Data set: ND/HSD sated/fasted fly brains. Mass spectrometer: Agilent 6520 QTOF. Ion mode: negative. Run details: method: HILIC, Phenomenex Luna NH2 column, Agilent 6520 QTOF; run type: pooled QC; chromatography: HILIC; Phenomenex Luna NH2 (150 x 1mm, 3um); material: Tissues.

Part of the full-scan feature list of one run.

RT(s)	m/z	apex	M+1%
1634	352.188	2.9e3	-
1634	281.249	2.8e3	-
1634	505.136	1.6e3	-
1634	385.100	1.0e3	-
1634	505.273	9.8e2	-
1634	366.197	9.2e2	-
1634	210.918	8.9e2	-
1634	138.934	7.4e2	-
1635	171.105	2.8e3	-
1635	579.384	2.2e3	-
1635	619.318	1.6e3	-
1635	328.056	1.5e3	-
1635	657.120	1.4e3	-
1635	191.513	1.2e3	-
1635	767.366	1.1e3	-
1635	333.126	7.8e2	-
1636	981.318	2.8e3	45
1636	240.065	2.4e3	-
1636	297.065	1.2e3	-
1636	633.103	1.2e3	-
1636	561.363	1.1e3	-
1636	369.299	7.6e2	-
1637	655.112	2.9e3	44
1637	288.047	2.1e3	-
1637	819.397	2.0e3	49
1637	155.988	1.8e3	-
1637	575.149	1.7e3	-
1637	507.295	1.7e3	-
1637	420.239	1.2e3	-
1637	609.314	1.2e3	-
1637	567.277	1.2e3	-
1637	773.191	1.1e3	-
1637	1033.299	1.1e3	-
1637	418.221	1.1e3	-
1637	643.350	8.7e2	-
1637	617.123	8.6e2	-
1637	253.076	7.7e2	-
1637	369.169	7.4e2	-
1638	471.118	1.8e3	-
1638	481.139	1.7e3	-
